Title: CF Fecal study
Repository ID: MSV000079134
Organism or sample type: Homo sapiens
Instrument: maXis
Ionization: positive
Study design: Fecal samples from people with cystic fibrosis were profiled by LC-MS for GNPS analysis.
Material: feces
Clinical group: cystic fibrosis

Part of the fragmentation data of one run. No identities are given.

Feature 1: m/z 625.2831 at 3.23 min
-----
'198.090': 9
'245.940': 8
'260.088': 8
'289.955': 9
'393.965': 7
'413.976': 8
'444.207': 9
'455.981': 9
'457.985': 7
'540.008': 12
'622.028': 100
'623.029': 31
'623.302': 8
'625.285': 28
-----

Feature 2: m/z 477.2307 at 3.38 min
-----
'101.066': 7
'110.073': 7
'116.071': 13
'129.102': 10
'136.075': 11
'147.116': 7
'213.085': 7
'215.141': 11
'228.132': 9
'279.128': 8
'304.123': 7
'340.125': 8
'475.224': 8
'477.230': 100
-----

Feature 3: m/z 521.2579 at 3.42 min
-----
'119.048': 7
'120.081': 10
'136.075': 15
'138.090': 9
'143.118': 6
'164.117': 8
'187.104': 8
'242.143': 8
'279.132': 10
'359.222': 7
'442.279': 11
'518.218': 9
'519.260': 7
'521.256': 100
-----

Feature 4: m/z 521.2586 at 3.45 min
-----
'110.075': 5
'120.080': 11
'132.099': 5
'136.075': 7
'171.115': 5
'187.104': 8
'206.117': 5
'209.129': 6
'247.110': 5
'291.105': 5
'300.111': 5
'442.272': 6
'519.199': 5
'521.256': 100
-----

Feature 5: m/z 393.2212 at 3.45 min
-----
'114.091': 23
'120.079': 11
'128.107': 23
'136.075': 17
'216.122': 14
'217.135': 8
'231.172': 24
'273.182': 100
'274.185': 16
'276.135': 10
'309.178': 15
'357.199': 9
'375.211': 8
'393.220': 19
-----

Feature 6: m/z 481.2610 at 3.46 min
-----
'136.074': 15
'143.118': 15
'159.092': 8
'166.088': 10
'173.128': 10
'211.140': 8
'215.141': 10
'223.111': 8
'229.156': 8
'233.087': 7
'251.106': 9
'464.164': 8
'479.253': 12
'481.261': 100
-----

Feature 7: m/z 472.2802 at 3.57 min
-----
'137.059': 13
'151.114': 8
'155.084': 8
'171.112': 15
'187.107': 14
'193.123': 14
'197.126': 10
'199.177': 13
'206.118': 33
'213.120': 14
'229.154': 12
'236.129': 38
'247.128': 10
'472.279': 100
-----

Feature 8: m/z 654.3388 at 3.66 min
-----
'129.102': 2
'159.089': 2
'166.083': 3
'175.117': 2
'201.122': 3
'226.114': 2
'227.119': 3
'230.078': 2
'286.151': 2
'490.257': 3
'536.174': 2
'651.328': 4
'652.285': 5
'654.339': 100
-----

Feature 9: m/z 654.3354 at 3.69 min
-----
'136.076': 23
'170.093': 17
'181.059': 21
'201.130': 17
'227.139': 23
'229.153': 24
'247.110': 24
'295.144': 31
'313.150': 21
'339.160': 17
'403.193': 24
'651.307': 21
'652.322': 27
'654.338': 100
-----

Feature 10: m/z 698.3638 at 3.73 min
-----
'160.096': 6
'180.101': 7
'193.098': 7
'229.154': 10
'243.106': 8
'243.132': 5
'305.097': 4
'351.088': 4
'687.843': 8
'696.326': 8
'698.364': 100
-----

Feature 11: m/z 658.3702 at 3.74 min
-----
'116.071': 10
'185.165': 7
'212.105': 8
'216.102': 7
'282.138': 6
'303.177': 7
'341.170': 6
'382.199': 7
'655.276': 6
'655.353': 7
'655.405': 8
'656.286': 6
'656.363': 7
'658.370': 100
-----

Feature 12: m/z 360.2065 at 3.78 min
-----
'132.102': 14
'133.086': 39
'144.078': 15
'166.090': 37
'175.096': 16
'177.111': 29
'188.102': 22
'199.179': 57
'200.185': 14
'210.120': 17
'227.175': 100
'245.187': 29
'351.200': 24
'358.270': 19
-----

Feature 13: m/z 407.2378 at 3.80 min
-----
'120.081': 16
'128.107': 27
'136.074': 16
'230.135': 9
'245.188': 28
'249.124': 12
'269.186': 9
'287.197': 100
'288.200': 16
'303.172': 8
'404.201': 7
'404.704': 16
'405.205': 14
'407.235': 17
-----

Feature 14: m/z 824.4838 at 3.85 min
-----
'99.045': 5
'133.086': 25
'137.060': 8
'155.069': 10
'177.112': 6
'180.102': 4
'215.132': 3
'263.132': 4
'375.201': 5
'807.453': 37
'808.456': 9
'821.316': 4
'822.487': 4
'824.484': 100
-----

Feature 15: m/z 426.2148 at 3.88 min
-----
'120.080': 8
'124.075': 18
'133.086': 16
'134.090': 9
'138.091': 10
'180.102': 100
'181.105': 8
'195.120': 11
'235.104': 9
'241.136': 10
'263.106': 8
'303.171': 91
'304.174': 20
'426.214': 18
-----

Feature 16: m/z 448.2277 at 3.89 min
-----
'120.081': 12
'133.085': 13
'177.113': 18
'187.106': 10
'252.124': 12
'274.140': 25
'303.171': 12
'393.211': 11
'435.220': 10
'437.236': 32
'437.737': 19
'438.235': 24
'445.226': 12
'448.228': 100
-----

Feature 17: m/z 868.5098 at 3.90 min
-----
'111.043': 8
'113.059': 8
'125.058': 11
'133.086': 19
'137.059': 5
'155.070': 15
'175.098': 6
'177.113': 23
'227.113': 6
'851.489': 16
'852.472': 9
'866.454': 4
'868.510': 100
-----

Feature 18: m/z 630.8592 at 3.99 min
-----
'133.086': 54
'177.112': 34
'327.201': 22
'349.183': 26
'437.233': 23
'611.860': 21
'612.357': 20
'619.869': 37
'620.371': 44
'620.877': 24
'622.345': 100
'622.850': 61
'628.385': 33
'630.856': 68
-----

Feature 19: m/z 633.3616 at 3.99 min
-----
'133.086': 52
'177.112': 21
'283.177': 23
'305.156': 32
'349.180': 21
'393.210': 31
'481.260': 38
'622.346': 100
'622.848': 83
'623.350': 29
'623.850': 21
'630.332': 57
'630.858': 55
'631.359': 71
-----

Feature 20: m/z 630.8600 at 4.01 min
-----
'133.086': 93
'177.111': 46
'217.104': 23
'261.130': 23
'393.208': 33
'437.238': 28
'611.355': 23
'619.870': 53
'620.370': 47
'620.875': 27
'622.346': 100
'622.849': 76
'623.349': 22
'630.854': 65
-----

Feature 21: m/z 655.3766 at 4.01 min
-----
'133.086': 61
'177.112': 34
'217.137': 27
'261.133': 26
'393.206': 27
'437.237': 19
'481.261': 27
'644.361': 100
'644.861': 96
'645.367': 36
'652.343': 47
'652.870': 89
'653.373': 62
'653.871': 37
-----

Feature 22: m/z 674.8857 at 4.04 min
-----
'133.086': 56
'177.113': 24
'287.146': 15
'393.208': 15
'525.285': 14
'663.901': 34
'664.399': 41
'664.901': 22
'666.374': 93
'666.874': 38
'667.377': 26
'672.408': 30
'672.907': 28
'674.887': 100
-----

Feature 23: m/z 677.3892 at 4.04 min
-----
'133.086': 49
'177.112': 44
'239.148': 15
'261.132': 20
'327.203': 16
'437.237': 22
'481.261': 16
'525.284': 24
'666.374': 100
'666.871': 60
'667.380': 26
'674.355': 40
'674.888': 90
'675.383': 86
-----

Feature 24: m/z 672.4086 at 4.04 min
-----
'133.085': 54
'177.112': 34
'243.123': 16
'305.159': 18
'393.209': 27
'437.235': 21
'655.382': 17
'655.882': 15
'663.895': 100
'664.396': 52
'664.897': 24
'666.373': 82
'666.873': 46
'672.408': 60
-----

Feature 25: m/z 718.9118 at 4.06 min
-----
'133.086': 99
'166.092': 20
'177.112': 54
'349.187': 26
'438.236': 24
'481.263': 35
'707.921': 33
'708.421': 27
'708.925': 24
'710.400': 40
'710.899': 32
'716.432': 65
'716.933': 32
'718.910': 100
-----

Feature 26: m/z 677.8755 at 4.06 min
-----
'133.086': 80
'177.111': 62
'243.123': 17
'349.182': 17
'437.235': 33
'525.293': 17
'666.372': 67
'666.876': 40
'667.374': 26
'674.358': 21
'674.884': 80
'675.388': 41
'675.892': 30
'677.876': 100
-----

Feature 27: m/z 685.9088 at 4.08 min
-----
'111.043': 14
'113.058': 13
'133.086': 100
'155.072': 11
'177.112': 29
'239.150': 12
'243.121': 17
'283.172': 18
'349.183': 17
'393.209': 17
'437.234': 15
'481.261': 13
'677.393': 26
'685.907': 63
-----

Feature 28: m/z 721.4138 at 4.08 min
-----
'133.085': 62
'177.112': 18
'199.094': 13
'261.131': 15
'349.183': 19
'393.206': 14
'437.233': 14
'481.258': 14
'710.399': 52
'710.902': 41
'711.399': 15
'718.379': 21
'718.911': 100
'719.412': 61
-----

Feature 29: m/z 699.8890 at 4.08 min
-----
'133.086': 52
'177.113': 25
'305.158': 14
'349.184': 10
'393.211': 15
'437.237': 16
'688.387': 32
'688.885': 27
'689.390': 12
'696.372': 12
'696.898': 43
'697.401': 41
'697.902': 19
'699.887': 100
-----

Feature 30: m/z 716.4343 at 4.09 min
-----
'133.085': 97
'177.112': 53
'283.174': 24
'349.186': 20
'393.209': 21
'437.236': 18
'525.284': 21
'707.921': 87
'708.419': 66
'708.925': 36
'710.398': 66
'710.904': 56
'711.406': 19
'716.433': 100
-----

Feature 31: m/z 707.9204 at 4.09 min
-----
'133.086': 100
'155.069': 22
'177.112': 44
'219.147': 11
'247.142': 18
'283.172': 16
'305.155': 13
'327.203': 13
'349.179': 11
'481.261': 16
'569.316': 11
'699.405': 40
'699.903': 25
'707.921': 75
-----

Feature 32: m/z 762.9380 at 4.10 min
-----
'133.086': 89
'175.098': 26
'177.111': 57
'239.150': 25
'349.185': 33
'437.235': 24
'481.260': 35
'525.284': 26
'569.313': 32
'751.944': 37
'752.450': 26
'760.457': 63
'760.962': 42
'762.934': 100
-----

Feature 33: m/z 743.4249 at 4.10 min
-----
'133.086': 53
'177.112': 19
'261.130': 14
'287.147': 12
'305.156': 9
'349.182': 10
'393.207': 15
'481.259': 19
'732.413': 49
'732.915': 25
'733.413': 17
'740.394': 19
'740.924': 100
'741.424': 80
-----

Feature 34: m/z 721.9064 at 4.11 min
-----
'133.086': 89
'177.112': 38
'221.139': 18
'327.201': 16
'349.181': 16
'437.236': 16
'481.259': 21
'710.399': 22
'710.905': 30
'718.386': 18
'718.909': 64
'719.414': 69
'719.916': 34
'721.898': 100
-----

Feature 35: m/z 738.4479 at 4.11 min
-----
'111.043': 19
'133.086': 85
'155.070': 16
'177.112': 34
'287.148': 15
'437.235': 28
'481.261': 22
'525.285': 14
'729.934': 69
'730.436': 48
'732.413': 54
'732.911': 32
'733.410': 19
'738.448': 100
-----

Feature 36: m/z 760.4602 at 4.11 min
-----
'131.071': 15
'133.086': 100
'177.112': 40
'287.150': 15
'349.187': 13
'459.268': 21
'481.262': 17
'525.286': 14
'569.311': 15
'751.949': 17
'752.451': 30
'754.418': 21
'754.926': 25
'760.461': 34
-----

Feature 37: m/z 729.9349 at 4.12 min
-----
'113.060': 16
'131.072': 13
'133.086': 100
'177.113': 39
'199.101': 15
'221.140': 15
'243.120': 14
'349.182': 15
'393.210': 16
'437.236': 14
'481.259': 21
'721.419': 15
'721.927': 14
'729.934': 39
-----

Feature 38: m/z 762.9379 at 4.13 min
-----
'133.086': 88
'177.112': 31
'393.210': 10
'419.224': 11
'437.235': 12
'481.260': 16
'751.949': 27
'752.452': 29
'754.427': 21
'754.924': 20
'755.431': 11
'760.460': 58
'760.962': 47
'762.938': 100
-----

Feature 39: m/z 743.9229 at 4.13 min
-----
'133.086': 87
'177.112': 49
'327.202': 25
'393.208': 24
'437.236': 19
'481.263': 21
'525.287': 20
'569.315': 19
'732.410': 29
'732.911': 38
'740.924': 72
'741.426': 71
'741.922': 40
'743.916': 100
-----

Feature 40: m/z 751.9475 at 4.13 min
-----
'133.087': 89
'137.058': 24
'175.097': 21
'177.112': 82
'199.099': 17
'305.163': 23
'349.180': 17
'437.239': 17
'481.263': 31
'525.294': 16
'569.315': 20
'743.432': 18
'749.167': 19
'751.943': 100
-----

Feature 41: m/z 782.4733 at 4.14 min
-----
'131.071': 18
'133.086': 100
'134.090': 17
'177.112': 77
'261.128': 13
'305.154': 14
'331.171': 14
'481.261': 15
'525.283': 19
'773.960': 42
'774.465': 18
'776.438': 15
'776.941': 18
'782.472': 63
-----

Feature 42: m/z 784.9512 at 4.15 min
-----
'133.086': 100
'155.072': 16
'177.112': 49
'349.183': 15
'393.207': 17
'437.234': 18
'773.961': 14
'774.460': 18
'774.962': 12
'776.436': 21
'776.940': 14
'782.475': 48
'782.976': 57
'784.950': 78
-----

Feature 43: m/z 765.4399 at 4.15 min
-----
'113.059': 12
'133.086': 92
'177.112': 44
'195.122': 14
'327.201': 13
'349.184': 11
'393.212': 13
'525.288': 18
'754.426': 32
'754.923': 12
'762.939': 75
'763.438': 44
'763.939': 33
'765.430': 100
-----

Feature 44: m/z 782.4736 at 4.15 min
-----
'133.086': 100
'175.095': 20
'177.112': 47
'349.182': 18
'437.236': 17
'525.288': 13
'569.311': 13
'773.963': 28
'774.458': 28
'774.955': 17
'776.438': 23
'776.939': 14
'777.442': 12
'782.474': 89
-----

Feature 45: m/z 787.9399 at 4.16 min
-----
'133.086': 93
'155.071': 21
'177.112': 58
'221.142': 24
'393.210': 22
'437.240': 22
'481.265': 21
'776.445': 22
'776.944': 22
'777.443': 21
'784.946': 77
'785.451': 96
'785.949': 41
'787.936': 100
-----

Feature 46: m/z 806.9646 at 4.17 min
-----
'131.070': 13
'133.087': 100
'177.111': 48
'327.197': 13
'393.210': 14
'437.232': 19
'481.261': 16
'525.284': 17
'795.971': 23
'796.474': 18
'798.456': 16
'804.486': 55
'804.988': 47
'806.963': 97
-----

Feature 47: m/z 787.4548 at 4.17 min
-----
'133.086': 100
'177.111': 74
'287.152': 17
'305.159': 16
'309.189': 15
'349.185': 20
'393.209': 16
'481.265': 27
'525.285': 18
'776.439': 27
'784.948': 81
'785.445': 62
'785.955': 41
'787.444': 78
-----

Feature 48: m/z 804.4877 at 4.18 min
-----
'133.086': 94
'137.061': 15
'175.097': 17
'177.113': 49
'243.121': 14
'481.261': 15
'525.285': 20
'569.318': 22
'795.970': 13
'796.475': 19
'796.979': 15
'798.457': 13
'798.950': 18
'804.486': 100
-----

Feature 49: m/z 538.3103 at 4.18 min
-----
'133.086': 100
'157.085': 15
'177.112': 75
'178.115': 19
'195.122': 17
'221.138': 21
'239.148': 28
'283.176': 26
'327.200': 17
'371.225': 23
'415.254': 17
'437.235': 19
'503.302': 23
'525.292': 15
-----

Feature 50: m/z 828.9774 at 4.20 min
-----
'131.070': 21
'133.086': 100
'177.112': 48
'180.102': 29
'221.139': 16
'303.173': 32
'331.170': 18
'437.234': 16
'525.289': 26
'569.313': 27
'820.968': 16
'826.498': 42
'826.995': 35
'828.976': 79
-----

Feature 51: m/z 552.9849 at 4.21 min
-----
'133.085': 100
'155.070': 28
'177.113': 73
'195.122': 26
'199.179': 20
'215.139': 79
'221.139': 31
'227.174': 17
'239.148': 19
'327.201': 24
'371.225': 30
'415.253': 25
'459.279': 23
'503.305': 21
-----

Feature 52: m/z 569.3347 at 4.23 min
-----
'111.045': 12
'133.086': 100
'155.071': 15
'175.096': 15
'177.111': 58
'180.100': 12
'221.137': 24
'239.151': 16
'265.166': 11
'327.201': 20
'371.228': 14
'415.253': 22
'459.280': 15
'503.302': 24
-----

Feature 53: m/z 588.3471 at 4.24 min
-----
'133.086': 100
'155.070': 15
'177.113': 37
'199.100': 14
'221.138': 38
'305.156': 22
'327.202': 16
'343.169': 15
'393.210': 16
'437.236': 31
'481.259': 24
'525.283': 24
'569.316': 21
'583.997': 15
-----

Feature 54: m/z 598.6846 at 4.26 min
-----
'133.086': 100
'177.112': 69
'180.101': 17
'199.125': 13
'221.139': 26
'239.151': 17
'283.174': 27
'287.145': 14
'309.186': 19
'327.201': 21
'371.230': 28
'415.254': 17
'459.279': 15
'503.305': 14
-----

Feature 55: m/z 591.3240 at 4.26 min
-----
'133.086': 29
'177.113': 14
'180.102': 14
'229.160': 10
'263.141': 11
'303.169': 11
'343.167': 100
'344.173': 58
'459.279': 10
'466.231': 12
'481.260': 11
'525.294': 11
'589.301': 23
'591.317': 66
-----

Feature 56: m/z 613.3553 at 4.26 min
-----
'133.086': 100
'137.062': 14
'177.111': 61
'178.119': 14
'180.101': 15
'215.138': 14
'221.139': 18
'283.174': 25
'305.156': 15
'327.199': 20
'349.187': 15
'371.235': 23
'503.308': 18
'525.286': 23
-----

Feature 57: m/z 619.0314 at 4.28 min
-----
'133.085': 39
'177.112': 20
'221.140': 14
'261.128': 11
'283.171': 12
'373.176': 100
'374.179': 15
'464.219': 33
'465.222': 32
'496.243': 28
'497.249': 14
'540.006': 25
'589.300': 27
'591.317': 12
-----

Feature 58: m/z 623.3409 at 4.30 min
-----
'299.140': 33
'373.175': 100
'374.180': 32
'464.215': 21
'465.223': 30
'466.231': 29
'468.248': 15
'497.253': 26
'540.009': 17
'589.301': 37
'590.307': 24
'591.316': 34
'592.321': 17
'621.327': 47
-----

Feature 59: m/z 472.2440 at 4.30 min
-----
'121.091': 6
'168.066': 10
'180.102': 100
'181.104': 19
'301.152': 10
'303.170': 28
'304.171': 7
'343.163': 12
'345.142': 19
'346.149': 8
'347.159': 49
'348.161': 11
'470.229': 7
'472.243': 33
-----

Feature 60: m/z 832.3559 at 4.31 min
-----
'138.093': 6
'177.112': 6
'180.103': 100
'181.105': 12
'303.170': 65
'304.174': 16
'305.184': 6
'371.228': 6
'403.090': 17
'528.177': 37
'530.191': 8
'593.335': 7
'830.347': 25
'832.349': 6
-----

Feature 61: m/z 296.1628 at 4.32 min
-----
'110.060': 28
'124.075': 100
'125.083': 59
'126.090': 35
'136.075': 30
'164.071': 37
'180.101': 17
'211.124': 27
'212.131': 13
'225.138': 20
'283.143': 28
'285.159': 66
'286.165': 16
'296.162': 98
-----

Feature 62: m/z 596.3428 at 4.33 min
-----
'271.145': 3
'285.160': 7
'286.162': 2
'343.166': 71
'344.174': 100
'345.177': 62
'346.178': 11
'468.247': 7
'469.255': 6
'470.263': 5
'592.319': 3
'593.334': 87
'594.337': 69
'596.349': 5
-----

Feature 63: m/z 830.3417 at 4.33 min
-----
'124.076': 7
'133.088': 7
'177.113': 5
'180.102': 100
'181.105': 12
'303.171': 64
'304.176': 8
'403.095': 11
'404.096': 4
'528.177': 22
'529.182': 5
'530.190': 8
'591.315': 5
'830.340': 17
-----

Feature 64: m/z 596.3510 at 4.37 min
-----
'166.087': 12
'180.102': 4
'271.146': 6
'285.160': 8
'301.157': 5
'343.165': 35
'344.171': 69
'345.180': 100
'346.183': 17
'470.264': 33
'471.268': 13
'593.329': 45
'594.333': 34
'596.352': 32
-----

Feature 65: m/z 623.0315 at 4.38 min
-----
'180.100': 27
'331.954': 38
'343.162': 31
'373.962': 30
'393.971': 43
'413.973': 29
'455.985': 46
'468.247': 28
'475.992': 88
'477.985': 48
'540.008': 77
'558.016': 44
'591.315': 39
'623.030': 100
-----

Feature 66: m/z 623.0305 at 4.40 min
-----
'301.151': 39
'344.174': 36
'393.970': 67
'415.972': 37
'455.984': 47
'466.233': 40
'468.246': 57
'475.989': 34
'477.992': 44
'540.006': 84
'558.020': 36
'589.299': 50
'591.312': 63
'623.032': 100
-----

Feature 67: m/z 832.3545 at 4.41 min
-----
'120.082': 6
'167.078': 4
'180.102': 100
'181.103': 16
'182.112': 4
'244.168': 7
'303.170': 45
'304.174': 5
'305.185': 18
'403.100': 5
'528.179': 17
'529.182': 10
'530.193': 16
'832.357': 13
-----

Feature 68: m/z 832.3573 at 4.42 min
-----
'120.080': 8
'136.073': 8
'180.102': 100
'181.107': 14
'259.179': 8
'303.173': 25
'304.175': 16
'305.187': 25
'327.169': 12
'528.176': 12
'529.295': 8
'530.192': 20
'532.195': 8
'832.355': 11
-----

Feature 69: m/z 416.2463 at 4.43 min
-----
'151.075': 14
'166.085': 14
'180.102': 100
'181.110': 9
'239.138': 9
'290.102': 12
'292.130': 10
'299.137': 11
'303.171': 34
'304.172': 12
'343.163': 10
'404.222': 11
'414.186': 9
'416.246': 10
-----

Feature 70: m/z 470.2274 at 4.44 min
-----
'147.119': 8
'166.088': 13
'177.112': 9
'180.101': 13
'251.178': 8
'327.133': 9
'343.163': 15
'345.144': 100
'346.147': 22
'355.161': 8
'395.293': 7
'432.317': 7
'468.205': 9
'470.225': 32
-----

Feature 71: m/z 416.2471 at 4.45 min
-----
'120.082': 9
'126.022': 8
'166.086': 12
'170.096': 6
'180.102': 100
'181.106': 7
'232.094': 8
'239.141': 7
'295.132': 5
'300.174': 9
'303.171': 41
'317.247': 8
'397.308': 6
'404.208': 6
-----

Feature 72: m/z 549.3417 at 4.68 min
-----
'102.067': 25
'124.080': 37
'133.086': 57
'146.093': 20
'155.100': 29
'177.112': 74
'199.125': 19
'221.138': 22
'232.129': 16
'299.175': 100
'300.183': 85
'301.188': 21
'547.326': 44
'549.344': 80
-----

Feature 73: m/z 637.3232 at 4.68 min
-----
'102.067': 29
'124.079': 39
'133.086': 100
'146.094': 25
'155.100': 38
'177.112': 61
'180.102': 82
'199.124': 56
'221.139': 69
'243.151': 26
'265.164': 41
'303.170': 65
'347.161': 74
'637.320': 53
-----

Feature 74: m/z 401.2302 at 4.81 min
-----
'148.111': 14
'165.090': 15
'166.086': 32
'168.102': 13
'180.102': 100
'209.127': 12
'245.048': 24
'291.170': 23
'293.185': 17
'303.171': 45
'304.174': 13
'374.206': 15
'387.215': 20
'388.223': 12
-----

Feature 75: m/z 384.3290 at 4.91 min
-----
'111.082': 3
'119.087': 5
'126.091': 4
'135.117': 5
'226.061': 3
'229.106': 3
'231.208': 6
'271.134': 3
'347.254': 3
'348.288': 16
'365.316': 100
'366.320': 18
'367.331': 6
-----

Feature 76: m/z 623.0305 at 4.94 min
-----
'192.103': 22
'208.095': 38
'245.934': 22
'291.941': 21
'333.182': 81
'393.970': 40
'413.979': 34
'415.973': 20
'455.987': 33
'475.992': 34
'477.989': 37
'540.006': 100
'558.016': 41
'623.030': 96
-----

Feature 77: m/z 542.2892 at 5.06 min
-----
'103.038': 11
'162.113': 100
'163.111': 8
'303.173': 6
'325.253': 6
'339.181': 10
'355.260': 6
'375.171': 5
'385.306': 10
'386.318': 8
'404.329': 5
'483.214': 8
'484.225': 6
'542.291': 13
-----

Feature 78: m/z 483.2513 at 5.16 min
-----
'107.084': 6
'110.069': 3
'162.112': 100
'163.115': 20
'227.177': 7
'322.150': 6
'395.303': 6
'413.303': 21
'414.309': 5
'424.178': 13
'425.176': 6
'431.314': 16
'432.316': 3
'483.249': 26
-----

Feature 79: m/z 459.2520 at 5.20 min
-----
'109.100': 5
'135.115': 10
'162.112': 100
'163.115': 8
'271.225': 11
'285.240': 5
'400.174': 8
'459.253': 27
-----

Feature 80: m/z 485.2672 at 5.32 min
-----
'103.040': 6
'120.086': 5
'159.113': 6
'162.112': 100
'163.115': 19
'164.118': 8
'342.176': 6
'402.344': 7
'426.186': 7
'432.326': 5
'449.261': 9
'465.279': 7
'485.269': 43
-----

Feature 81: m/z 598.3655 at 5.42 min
-----
'124.074': 7
'138.089': 5
'180.102': 100
'181.106': 23
'182.109': 11
'228.101': 10
'303.170': 35
'304.173': 26
'305.185': 25
'306.186': 10
'345.179': 8
'471.265': 4
'482.265': 5
'595.339': 8
-----

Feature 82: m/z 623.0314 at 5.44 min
-----
'125.991': 22
'269.937': 25
'287.954': 21
'301.153': 31
'331.953': 42
'354.940': 30
'391.975': 30
'393.977': 45
'413.977': 55
'475.991': 37
'477.987': 52
'540.009': 53
'558.020': 57
'623.029': 100
-----

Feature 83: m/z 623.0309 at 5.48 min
-----
'290.922': 17
'301.150': 15
'331.953': 15
'333.949': 17
'351.963': 22
'393.970': 32
'411.972': 14
'413.972': 28
'455.986': 17
'475.993': 36
'477.987': 38
'540.006': 71
'558.012': 29
'623.030': 100
-----

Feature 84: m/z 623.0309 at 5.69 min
-----
'125.990': 58
'270.979': 27
'289.939': 29
'331.956': 37
'351.956': 39
'393.972': 45
'415.967': 32
'438.343': 46
'455.988': 30
'475.995': 37
'477.988': 37
'540.006': 100
'558.017': 82
'623.029': 94
-----

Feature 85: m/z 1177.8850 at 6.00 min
-----
'195.138': 3
'215.179': 3
'339.269': 18
'340.272': 4
'357.282': 100
'357.899': 4
'358.283': 71
'359.286': 9
'375.290': 23
'376.293': 6
'785.595': 77
'786.598': 59
'787.599': 20
'788.602': 3
-----

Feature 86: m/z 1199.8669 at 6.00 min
-----
'415.283': 100
'416.286': 32
'417.287': 4
'433.292': 10
'434.297': 4
'807.576': 47
'808.577': 22
'809.580': 7
-----

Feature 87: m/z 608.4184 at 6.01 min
-----
'193.121': 10
'221.155': 11
'247.167': 11
'275.204': 10
'357.278': 100
'358.282': 29
'413.236': 11
'431.248': 18
'432.250': 10
'449.256': 31
'450.256': 14
'467.267': 23
'599.415': 12
'608.417': 26
-----

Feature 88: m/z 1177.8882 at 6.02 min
-----
'195.138': 5
'243.211': 5
'339.269': 32
'340.272': 8
'357.283': 100
'357.901': 8
'358.285': 84
'359.285': 14
'375.291': 39
'376.293': 11
'785.594': 91
'786.598': 76
'787.599': 32
'788.602': 6
-----

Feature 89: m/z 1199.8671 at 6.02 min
-----
'415.284': 100
'416.286': 26
'417.287': 4
'433.293': 8
'434.295': 3
'807.575': 51
'808.578': 22
'809.580': 6
-----

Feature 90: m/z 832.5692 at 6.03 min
-----
'216.063': 3
'268.264': 3
'299.259': 43
'300.261': 8
'357.278': 7
'379.223': 2
'383.331': 6
'384.335': 2
'422.268': 5
'440.279': 100
'441.281': 22
'442.285': 3
-----

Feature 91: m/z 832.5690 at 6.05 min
-----
'163.147': 2
'268.262': 3
'299.258': 43
'300.262': 9
'357.278': 8
'358.280': 4
'375.285': 3
'379.223': 4
'383.331': 5
'422.263': 5
'437.194': 2
'440.277': 100
'441.280': 25
'442.283': 5
-----
